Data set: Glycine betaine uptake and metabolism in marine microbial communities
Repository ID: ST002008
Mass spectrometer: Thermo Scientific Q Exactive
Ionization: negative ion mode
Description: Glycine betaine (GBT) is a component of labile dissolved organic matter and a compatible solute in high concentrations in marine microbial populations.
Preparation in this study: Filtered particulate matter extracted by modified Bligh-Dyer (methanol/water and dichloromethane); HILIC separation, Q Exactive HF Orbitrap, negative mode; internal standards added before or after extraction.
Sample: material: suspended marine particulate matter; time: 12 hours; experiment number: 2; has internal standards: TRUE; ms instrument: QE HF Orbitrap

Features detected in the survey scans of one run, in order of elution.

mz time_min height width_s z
138.0663 13.53 1.9e5 12 -
228.0349 13.56 2.5e5 12 -
87.0189 13.56 1.7e5 10 -
61.0095 13.58 1.9e5 7 -
213.0728 13.58 1.8e5 7 -
129.0911 13.58 1.7e5 35 -
80.9156 13.59 9.7e4 10 -
60.8696 13.64 7.3e5 17 -
60.9796 13.66 2.1e5 16 -
61.0016 13.67 6.0e5 4 -
92.0494 13.67 2.0e5 16 -
76.9688 13.69 1.4e5 13 -
367.0361 13.71 2.6e5 12 -
87.0076 13.71 2.4e5 81 -
242.9043 13.71 9.8e4 7 -
123.0553 13.72 3.5e5 11 -
176.9320 13.72 2.1e5 10 -
111.0553 13.72 2.1e5 11 -
131.0354 13.74 6.3e5 8 -
65.0134 13.74 6.2e5 8 -
175.0619 13.74 2.8e5 10 -
110.0349 13.74 2.4e5 4 -
177.0776 13.74 2.0e5 8 -
144.0558 13.74 1.8e5 9 -
149.0083 13.74 1.5e5 12 -
161.0826 13.74 1.4e5 7 -
125.0345 13.74 1.2e5 6 -
60.9674 13.75 3.3e5 9 -
158.9339 13.75 1.8e5 7 -
214.0804 13.75 1.6e5 80 -
189.0776 13.77 2.1e5 8 -
142.9723 13.78 3.4e5 5 -
159.0668 13.80 3.0e5 8 -
124.0506 13.81 2.7e5 13 -
147.0667 13.81 2.5e5 10 -
213.0729 13.85 2.2e5 8 -
91.0209 13.86 3.7e5 266 -
218.8938 13.86 2.3e5 22 -
232.8744 13.89 5.6e5 20 -
61.0270 13.89 3.5e5 32 -
97.0293 13.89 3.0e5 15 -
339.9045 13.89 2.8e5 9 -
198.9271 13.89 2.5e5 16 -
314.8769 13.91 7.2e5 14 -
228.0318 13.91 3.8e5 28 -
81.9520 13.91 3.6e5 17 -
412.8322 13.91 2.5e5 14 -
97.2047 13.92 6.6e5 15 -
96.7141 13.92 6.3e5 15 -
60.8697 13.92 5.9e5 9 -
337.9065 13.92 4.2e5 29 -
95.9511 13.92 4.1e5 11 -
60.9566 13.92 3.9e5 36 -
100.9590 13.94 4.3e5 15 -
198.9185 13.94 3.4e5 16 -
103.9978 13.94 3.1e5 60 -
218.9051 13.95 3.4e5 15 -
163.0618 13.98 7.0e5 9 -
148.0508 13.98 6.7e5 8 -
86.0236 13.98 6.1e5 5 -
95.0241 13.98 5.5e5 6 -
147.0667 13.98 5.4e5 6 -
88.0029 13.98 4.5e5 31 -
173.0826 13.98 4.0e5 6 -
81.0446 13.98 3.7e5 23 -
96.8888 13.98 2.7e5 7 -
157.0512 14.00 8.1e5 11 -
105.0448 14.00 7.5e5 10 -
122.0350 14.00 7.3e5 3 -
136.0507 14.00 7.2e5 13 -
134.0350 14.00 7.1e5 6 -
82.0399 14.00 6.9e5 7 -
121.0510 14.00 6.6e5 6 -
133.0509 14.00 6.5e5 6 -
150.0665 14.00 6.2e5 9 -
123.0554 14.00 6.2e5 8 -
162.0666 14.00 5.4e5 6 -
186.0780 14.00 4.1e5 8 -
159.0668 14.00 4.0e5 14 -
189.0777 14.00 3.7e5 7 -
174.9368 14.02 4.1e5 20 -
205.1596 14.02 2.5e5 7 -
332.8383 14.02 2.3e5 11 -
60.9736 14.05 2.0e5 7 -
249.9703 14.05 1.5e5 105 -
217.8972 14.06 2.1e5 16 -
82.0286 14.09 5.2e5 5 -
111.0552 14.09 3.4e5 7 -
236.8838 14.09 1.8e5 7 -
152.9168 14.11 7.6e5 24 -
137.9398 14.11 3.0e5 12 -
339.9044 14.11 1.9e5 36 -
210.0592 14.11 1.4e5 21 -
220.9394 14.13 1.4e5 7 -
283.2646 14.14 3.2e5 135 -
434.8138 14.14 2.3e5 12 -
115.0390 14.14 1.7e5 34 -
112.9982 14.14 1.6e5 25 -
184.0069 14.16 3.4e5 38 -
117.0182 14.16 2.0e5 58 -
87.0076 14.19 2.4e5 31 -
336.8589 14.21 2.8e5 4 -
196.8848 14.21 2.0e5 13 -
336.8470 14.22 1.1e5 4 -
96.9686 14.24 3.1e5 21 -
149.0083 14.24 1.7e5 12 -
105.9348 14.24 1.3e5 16 -
123.9010 14.26 1.6e5 35 -
191.0193 14.27 1.3e5 9 -
101.0345 14.29 1.3e5 7 -
61.0041 14.32 2.6e5 29 -
112.9846 14.33 1.1e5 16 -
172.0622 14.37 1.7e5 7 -
201.0777 14.37 1.2e5 5 -
157.0116 14.37 1.1e5 6 -
117.9277 14.37 9.4e4 9 -
171.1384 14.38 2.2e5 28 -
65.0134 14.40 6.5e5 13 -
136.0506 14.40 6.4e5 10 -
92.0242 14.40 6.4e5 18 -
148.0508 14.40 6.3e5 10 -
82.0399 14.40 6.0e5 9 -
82.0286 14.40 5.8e5 13 -
150.0664 14.40 4.9e5 9 -
163.0617 14.40 4.9e5 10 -
98.0236 14.40 4.3e5 82 -
120.0557 14.40 4.0e5 11 -
130.0401 14.40 3.8e5 9 -
61.0270 14.40 3.7e5 9 -
110.0349 14.40 3.4e5 12 -
95.0240 14.40 2.7e5 21 -
114.0186 14.40 2.4e5 26 -
177.0775 14.40 2.3e5 10 -
189.0776 14.40 2.2e5 14 -
97.0396 14.40 2.1e5 16 -
202.0731 14.40 1.9e5 6 -
108.0192 14.40 1.9e5 16 -
149.0460 14.40 1.7e5 19 -
190.0730 14.40 1.7e5 12 -
161.0461 14.40 1.6e5 11 -
116.0243 14.40 1.5e5 16 -
63.9995 14.40 1.5e5 17 -
146.0714 14.40 1.4e5 5 -
173.0826 14.40 1.4e5 12 -
146.0351 14.40 1.2e5 10 -
134.0714 14.40 1.1e5 7 -
100.0029 14.40 1.0e5 7 -
125.0346 14.42 1.7e5 20 -
96.0556 14.42 9.6e4 10 -
98.9657 14.43 1.3e5 18 -
107.0240 14.45 3.4e5 7 -
175.0619 14.45 2.8e5 20 -
111.0189 14.45 1.6e5 13 -
72.0079 14.47 1.7e5 31 -
101.0233 14.47 1.4e5 20 -
60.9569 14.48 3.0e5 11 -
72.9919 14.48 1.0e5 10 -
96.0080 14.50 1.2e5 17 -
113.0346 14.50 1.2e5 13 -
60.8696 14.52 7.2e5 8 -
87.0188 14.53 2.0e5 28 -
206.9522 14.53 1.6e5 10 -
131.0354 14.55 5.1e5 16 -
158.0075 14.55 4.8e5 34 -
122.0349 14.55 4.0e5 17 -
134.0350 14.55 3.9e5 15 -
157.0512 14.55 3.9e5 4 -
66.0086 14.55 3.6e5 19 -
144.0557 14.55 2.6e5 5 -
121.0285 14.55 2.6e5 35 -
187.0620 14.55 2.2e5 14 -
121.0397 14.55 2.0e5 20 -
137.0347 14.55 1.9e5 18 -
177.0777 14.55 1.4e5 8 -
122.9665 14.55 8.9e4 9 -
61.0057 14.56 2.6e5 32 -
99.0189 14.56 2.3e5 25 -
61.0038 14.56 2.0e5 8 -
60.9728 14.56 1.9e5 8 -
175.0244 14.56 1.7e5 8 -
228.0296 14.58 1.8e5 20 -
166.0536 14.60 1.6e5 42 -
116.9275 14.61 6.8e5 36 -
105.9348 14.61 1.0e5 33 -
98.9548 14.68 9.2e4 18 -
228.9318 14.68 8.5e4 10 -
138.0187 14.69 1.8e5 83 -
63.9995 14.69 1.4e5 16 -
272.9245 14.69 1.1e5 14 -
60.8697 14.71 7.0e5 12 -
165.0186 14.71 1.7e5 55 -
76.9688 14.71 1.3e5 18 -
238.8700 14.71 1.0e5 9 -
240.8708 14.73 1.5e5 5 -
113.0346 14.73 7.8e4 5 -
145.0511 14.74 7.7e5 4 -
131.0354 14.74 4.7e5 4 -
105.0447 14.74 4.3e5 6 -
163.0618 14.74 3.9e5 17 -
175.0619 14.74 2.6e5 12 -
